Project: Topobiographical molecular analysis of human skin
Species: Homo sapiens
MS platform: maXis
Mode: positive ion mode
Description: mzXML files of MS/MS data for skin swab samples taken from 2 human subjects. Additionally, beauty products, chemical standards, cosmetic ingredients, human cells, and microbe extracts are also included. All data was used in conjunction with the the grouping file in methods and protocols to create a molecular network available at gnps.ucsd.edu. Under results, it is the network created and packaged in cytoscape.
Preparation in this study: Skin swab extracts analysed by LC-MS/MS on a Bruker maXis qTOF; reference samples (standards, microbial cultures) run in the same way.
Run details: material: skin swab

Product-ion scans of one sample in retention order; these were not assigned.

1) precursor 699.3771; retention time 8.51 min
105.031:100 343.157:85 163.071:66 177.090:52 330.740:52 372.107:48 616.400:48 696.469:46 310.283:45 271.120:42 133.084:40 321.160:40 427.190:38 202.115:37 399.168:37 179.099:35 187.113:35 371.088:35 545.232:35 183.096:34 365.130:34 441.359:34 678.505:34 107.037:32 109.100:32 135.112:32 290.134:32 346.134:32

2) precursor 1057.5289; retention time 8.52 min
177.089:100 946.444:81 599.278:67 1053.617:59 745.339:55 377.193:52 399.172:52 313.235:51 545.240:51 735.429:48 111.040:43 681.384:43 936.517:43 945.436:42 945.460:42 1055.630:42 1054.624:41 935.524:39 937.528:39 314.253:36 736.416:36 1053.794:36 178.092:35 235.124:35 684.428:35 257.114:33 325.088:33 600.309:33

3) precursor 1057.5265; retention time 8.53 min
105.029:100 745.332:84 423.197:83 1054.614:67 1053.619:55 309.269:52 536.325:49 599.274:49 401.216:48 799.382:48 945.452:48 177.084:46 935.516:45 180.090:41 882.473:41 1054.850:39 301.214:38 1052.612:38 324.894:36 703.485:36 142.105:35 746.341:35 173.147:33 201.108:33 241.162:33 800.383:33 381.252:32 439.252:32

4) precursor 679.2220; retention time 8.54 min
365.133:100 337.102:68 366.136:18 338.106:11 283.260:8 177.083:7 677.510:5 676.599:5 677.603:4 367.143:4

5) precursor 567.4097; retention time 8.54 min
266.136:100 248.130:37 267.143:31 378.263:24 202.120:16 107.082:13 147.115:13 174.125:12 175.108:9 218.086:9 284.148:9 551.424:9 268.136:8 277.203:8 385.128:8 211.140:8 380.236:8 565.400:8 119.087:7 133.065:7 148.121:7 444.719:7 119.047:7 134.090:7 189.125:7 190.116:7 203.125:7 550.420:7

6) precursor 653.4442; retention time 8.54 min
337.102:100 338.103:50 292.152:24 310.159:21 464.298:20 352.171:20 483.361:19 228.133:17 293.160:17 229.124:13 261.105:13 651.475:13 246.142:12 261.230:11 191.140:11 653.441:10 99.041:10 109.096:9 145.069:9 157.062:9 93.069:9 105.029:9 125.093:9 131.048:9 135.080:9 399.230:9 617.462:9 141.112:8

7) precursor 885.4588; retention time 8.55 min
572.385:100 882.547:91 764.455:57 177.089:54 123.042:43 633.432:37 545.236:35 745.343:33 283.163:32 883.690:32 341.270:31 599.268:30 880.543:30 400.245:29 573.386:27 208.143:26 218.920:25 401.217:25 506.257:25 105.035:24 150.022:24 153.086:24 288.113:24 377.207:24 111.046:23 493.363:23 542.390:23 577.295:23

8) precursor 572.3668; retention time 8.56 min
266.136:100 365.138:97 163.150:79 203.083:76 249.131:73 528.977:73 540.447:70 136.043:67 145.102:67 176.113:67 321.107:67 369.347:67 527.985:67 546.486:67 554.481:67 95.083:64 193.122:64 251.134:64 380.272:64 511.419:64 556.438:64 233.150:61 248.118:61 539.491:61 551.494:61 146.057:58 185.154:58 235.030:58

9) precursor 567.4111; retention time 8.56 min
266.136:100 248.125:75 378.263:49 202.121:32 267.139:31 379.262:28 249.130:21 157.097:16 119.085:14 277.184:14 221.114:12 174.126:11 230.111:11 193.123:9 550.411:9 105.070:8 101.057:8 265.252:8 147.115:8 161.074:8 132.088:7 191.099:7 211.133:7 251.126:7 565.404:7 121.098:7 133.079:7 229.155:7

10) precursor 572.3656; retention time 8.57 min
202.120:100 189.107:65 283.254:65 113.096:60 417.218:60 91.055:58 133.097:58 202.084:58 277.104:58 337.101:58 527.999:58 266.138:55 268.135:55 481.464:55 248.128:53 553.410:53 95.083:50 212.135:50 262.105:50 281.133:50 366.697:50 534.446:50 539.504:50 139.111:47 155.112:47 174.124:47 175.120:47 255.107:47

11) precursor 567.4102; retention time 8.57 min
266.137:100 248.125:53 378.261:28 202.121:19 184.114:17 175.108:15 267.140:14 121.102:14 91.054:11 105.068:10 365.130:9 565.561:9 101.059:9 203.122:9 174.124:8 490.388:8 129.075:8 116.065:7 193.120:7 125.095:7 147.113:7 211.127:7 131.070:7 133.103:7 565.400:7 219.082:7 158.091:6 158.962:6

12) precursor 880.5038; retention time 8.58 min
177.088:100 341.267:68 377.191:54 105.032:36 201.109:29 111.041:23 577.299:20 101.058:19 763.458:17 745.341:16 541.376:14 599.297:14 863.508:14 183.099:14 351.242:12 378.195:12 578.306:12 123.045:12 542.373:12 423.191:11 401.208:11 831.528:10 877.519:10 217.153:10 292.217:10 339.109:9 572.400:9 255.154:8

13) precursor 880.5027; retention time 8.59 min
177.089:100 341.266:79 105.031:38 111.043:33 541.371:31 377.194:25 201.110:22 342.266:21 178.095:20 545.239:19 563.350:16 129.054:16 763.459:16 123.043:15 183.096:15 599.283:14 863.510:14 378.197:13 577.298:12 237.150:11 669.413:11 221.076:10 709.408:9 741.474:8 365.137:8 542.374:8 528.208:8 401.206:7

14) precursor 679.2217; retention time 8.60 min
365.133:100 337.102:38 366.138:27 338.104:10 283.262:6 676.608:6 677.607:4

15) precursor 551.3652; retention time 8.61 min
535.455:100 337.105:34 337.248:25 250.252:25 156.109:23 536.459:23 537.000:23 125.059:21 528.469:20 283.247:20 405.324:20 533.412:20 171.109:19 182.204:19 515.411:19 312.289:17 510.484:17 548.454:17 133.084:16 167.102:16 329.238:16 351.298:16 489.331:16 527.007:16 549.358:16 151.120:16 209.004:16 215.959:16

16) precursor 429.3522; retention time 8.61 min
411.361:100 175.106:45 160.094:44 157.098:43 149.136:38 133.101:35 327.309:34 104.061:33 121.101:33 412.366:33 395.288:32 161.094:30 239.178:30 91.054:29 209.137:29 125.133:28 130.078:28 193.119:28 105.065:27 106.069:27 119.085:27 123.121:27 196.123:27 137.165:26 171.109:26 191.173:26 213.190:26 215.165:26

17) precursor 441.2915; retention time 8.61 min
175.013:100 193.019:22 176.015:17 119.082:13 439.216:13 439.375:13 339.171:9 177.029:9 267.202:8 386.230:8 439.156:8 282.301:8 301.153:8 356.929:8 426.359:8 177.011:8 203.176:8 127.073:7 423.377:7 338.111:7 439.285:6

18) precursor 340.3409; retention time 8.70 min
163.074:100 338.105:72 105.032:35 338.336:9 206.074:7 177.090:6 187.154:6 171.128:5 308.203:5 164.079:5 171.031:5 271.116:5 327.228:5 229.145:4 305.289:4

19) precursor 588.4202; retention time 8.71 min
313.234:100 201.110:18 314.240:14 129.052:13 571.417:11 111.043:10 101.058:9 572.423:8 441.280:6 459.295:6 460.295:6 331.242:5 329.162:5 202.109:4

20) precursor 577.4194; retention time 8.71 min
568.932:100 569.431:82 327.760:51 270.217:49 571.414:41 233.176:37 295.220:36 298.739:36 365.130:35 575.428:34 569.934:30 173.150:29 572.418:28 557.923:27 115.109:26 249.112:25 250.202:25 298.309:25 141.115:24 228.217:24 205.125:23 289.244:23 540.415:23 223.159:22 301.214:22 357.282:22 476.334:22 485.368:22

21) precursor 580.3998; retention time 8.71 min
577.945:100 569.936:60 577.439:47 571.909:43 571.409:41 578.451:37 568.940:35 214.152:32 371.234:30 173.152:28 577.510:26 569.436:23 243.180:20 327.753:20 112.083:20 327.293:20 328.261:20 565.434:20 572.913:20 117.090:19 121.037:19 185.135:19 356.793:19 124.074:18 129.050:18 142.113:18 270.707:18 301.216:18

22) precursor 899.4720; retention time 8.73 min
177.091:100 377.187:81 355.280:79 211.082:60 577.376:59 777.480:55 283.257:52 897.730:52 720.830:48 559.389:47 896.723:47 115.111:41 226.950:41 255.164:41 256.098:40 484.348:40 572.290:40 579.370:40 256.159:38 506.369:38 572.367:38 745.338:38 849.535:38 178.094:36 189.128:36 309.209:36 483.398:36 557.374:36

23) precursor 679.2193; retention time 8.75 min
365.133:100 337.103:46 366.136:23 283.259:20 338.107:7 676.595:6

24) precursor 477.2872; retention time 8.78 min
337.151:100 475.370:58 196.995:54 175.015:39 250.095:31 177.090:29 475.292:28 459.291:27 178.089:25 337.100:25 176.014:24 339.158:24 226.950:22 436.104:22 452.387:22 174.938:21 283.267:21 338.154:21 439.276:18 436.034:15

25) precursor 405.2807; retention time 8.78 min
149.021:100 150.024:17 251.045:14 365.129:14 121.025:11 337.096:8 150.049:7 107.085:6 257.038:6 270.246:6 100.118:5 153.067:5 391.329:5 139.041:5 187.004:5 403.158:5 231.202:5 311.279:5 341.257:5 385.148:5 167.032:4

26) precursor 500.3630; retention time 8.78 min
175.013:100 315.171:34 316.176:12 176.019:11 197.113:11 177.090:8 463.289:8 456.323:8 193.025:7 179.101:6 455.323:6 112.088:5 129.008:5 176.134:5 245.224:5 141.055:5 199.170:5 105.032:5 141.164:5 341.283:5 91.053:5 119.086:5 226.112:5 311.216:5 356.197:5 461.341:5 157.092:4 171.068:4

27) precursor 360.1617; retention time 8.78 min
163.073:100 105.032:36 164.076:14

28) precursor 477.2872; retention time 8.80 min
337.152:100 338.153:36 338.182:18 212.964:16 176.017:16 337.092:15 475.365:15 185.017:12 299.075:12 435.054:12 213.088:12 239.146:12 250.916:12 107.087:11 225.043:11 264.279:11 355.161:11 403.242:11 218.121:11 367.184:11 443.367:11 459.272:11 474.328:11 177.087:10 339.168:10 475.288:10 196.998:8

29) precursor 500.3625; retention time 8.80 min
175.013:100 315.171:24 455.324:11 316.175:9 193.022:7 176.017:7 456.329:7 105.029:5 197.111:5 177.018:4

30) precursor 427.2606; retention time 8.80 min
409.349:100 307.264:78 245.224:70 425.210:70 214.181:53 425.345:53 219.211:48 111.989:47 127.074:43 207.172:42 231.211:42 239.175:42 257.223:42 269.221:42 270.171:42 236.003:40 407.413:40 425.280:40 109.061:38 179.187:38 367.260:38 176.110:37 311.237:37 391.287:37 259.095:35 338.212:35 384.033:35 135.110:33

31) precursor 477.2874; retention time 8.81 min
337.149:100 338.158:20 196.996:16 475.374:14 175.015:13 337.096:11 177.016:9 281.243:8 176.018:8 144.075:8 336.875:7 475.333:7 197.995:7 218.148:7 193.025:7 215.008:7 165.127:6 227.919:6 309.276:6 475.246:6 195.077:6 193.089:6 291.104:6 421.334:6 442.404:6 475.303:6 132.079:6 177.994:6

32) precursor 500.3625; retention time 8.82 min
175.013:100 315.169:38 455.324:12 193.023:10 456.324:6 176.018:6 316.173:4

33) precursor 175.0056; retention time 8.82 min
149.127:100 156.990:100

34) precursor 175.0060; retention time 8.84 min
141.090:100 135.927:96 95.048:88 157.008:77 173.199:73

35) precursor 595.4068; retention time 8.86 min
141.112:100 112.084:19 142.116:18 175.015:10 296.187:8 525.379:7 295.191:7 593.398:7 593.505:7 592.451:7 195.130:6 526.369:6 277.180:6 278.187:6 309.269:6 147.109:5 152.106:5 410.367:5 478.306:5 593.341:5 111.036:5 188.121:5 222.186:5 280.194:5 293.173:5 330.162:5 431.243:5 525.111:5

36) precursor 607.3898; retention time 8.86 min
423.362:100 173.151:98 231.193:80 243.170:51 155.129:48 605.428:48 605.372:43 327.760:40 129.052:38 441.284:38 136.995:37 347.215:37 133.100:35 195.122:35 217.162:35 239.172:35 256.191:35 309.220:35 137.128:34 147.046:34 149.132:34 175.127:34 318.139:34 449.238:34 135.080:32 201.158:32 215.148:32 270.217:32

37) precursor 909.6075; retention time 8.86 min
175.013:100 455.326:52 315.170:48 456.329:22 176.021:10 316.173:10 193.025:6

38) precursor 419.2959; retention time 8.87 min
149.021:100 127.146:30 150.026:25 401.218:25 417.188:24 337.104:13 293.171:12 171.138:11 275.161:9 167.030:8 121.027:8 163.069:8 377.328:8 201.118:6 102.061:6 109.099:5 251.038:5 142.079:5 147.114:5 177.082:5 221.168:5 309.255:5 129.058:5 119.081:5 151.049:5 285.930:5 379.325:5

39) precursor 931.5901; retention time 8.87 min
477.310:100 478.311:37 337.148:18 175.013:15 479.313:10 456.332:7 196.996:7 455.323:5

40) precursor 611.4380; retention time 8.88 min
423.359:100 608.422:43 424.361:40 285.220:12 609.422:11 214.149:10 277.213:10 115.110:9 295.222:9 123.114:9 155.125:8 425.368:8 267.154:7 607.414:7 337.107:7 156.142:7 225.157:7 325.178:6 157.120:6 397.252:6 241.206:6 287.238:6 607.841:6 107.084:5 169.108:5 201.104:5 272.185:5 281.240:5

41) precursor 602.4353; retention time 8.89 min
327.251:100 585.433:47 473.309:24 129.052:23 215.128:23 328.256:22 343.173:21 111.043:16 345.262:14 241.179:14 586.435:11 101.058:10 455.297:10 344.170:9 329.249:8 365.289:8 365.139:8 216.126:7 599.435:6 599.391:6 325.156:5 173.119:5 183.093:5 146.169:5 130.055:4 147.067:4 116.114:4 161.082:4

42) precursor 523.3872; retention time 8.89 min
383.252:100 243.096:75 521.214:66 384.254:39 145.122:39 253.181:19 479.306:17 98.984:15 365.141:13 479.394:13 480.322:12 119.081:10 369.233:10 520.469:10 214.152:9 343.918:9 507.497:9 105.045:9 171.135:9 197.115:8 95.086:8 229.084:8 235.170:8 475.385:8 177.088:8 254.152:8 441.288:8 516.815:8

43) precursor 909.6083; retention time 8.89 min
175.014:100 455.325:79 315.169:40 456.328:19 316.173:15 176.017:9 457.329:8 177.023:5

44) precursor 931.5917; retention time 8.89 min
477.308:100 478.311:29 337.152:10 456.331:8 175.014:8 479.312:5 196.995:4

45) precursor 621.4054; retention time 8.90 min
619.423:100 619.521:62 618.299:53 477.297:51 619.308:49 478.315:43 389.162:39 213.167:38 214.155:36 379.697:34 393.346:34 364.215:32 197.090:31 362.191:31 423.352:31 100.114:30 229.066:30 277.144:30 349.202:30 389.252:30 249.150:28 261.145:28 415.235:28 605.482:28 124.050:27 279.150:27 269.273:26 384.302:26

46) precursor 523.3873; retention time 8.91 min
383.253:100 243.096:63 521.211:53 384.254:31 146.125:18 145.120:17 131.105:13 327.197:12 98.982:11 244.098:11 521.408:9 479.314:8 99.082:7 107.963:7 139.144:7 209.125:7 210.081:7 125.006:6 165.157:6 239.144:6 315.185:6 105.029:6 176.018:6 385.257:6 507.990:6 389.253:6 410.359:6 441.298:6

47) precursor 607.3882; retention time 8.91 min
173.150:100 115.109:50 231.194:41 185.128:40 605.400:40 233.172:39 214.153:37 289.234:37 347.279:33 301.216:29 269.720:29 605.460:29 270.220:27 117.091:26 243.175:26 272.190:26 359.256:24 101.094:22 298.735:22 215.155:18 299.242:18 292.221:16 600.430:16 129.093:15 369.260:14 388.288:14 402.089:14 503.363:14

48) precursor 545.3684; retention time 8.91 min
265.078:100 185.115:67 477.321:58 120.962:35 186.121:35 271.234:31 235.130:28 370.299:28 159.012:27 356.249:27 272.231:26 273.166:26 286.256:26 337.107:26 461.478:26 479.320:26 155.078:24 330.740:24 543.424:21 478.313:19

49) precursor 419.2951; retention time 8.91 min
149.022:100 127.146:48 401.212:30 417.188:20 150.024:15 167.030:15 121.027:14 402.215:13 293.176:10 417.264:9 195.116:8 377.322:8 365.137:8 171.141:7 177.088:7 382.196:7 129.048:7 133.088:7 155.006:7 255.205:7 93.089:7 106.038:7 147.061:7 337.105:7 403.214:7 388.213:6 401.339:6 417.333:5

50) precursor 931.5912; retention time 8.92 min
477.307:100 478.310:31 196.998:8 315.162:6 337.151:6 479.315:5 928.181:4 456.332:4 455.326:4

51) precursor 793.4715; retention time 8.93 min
337.102:100 338.107:29 339.107:5 681.377:5 481.276:4
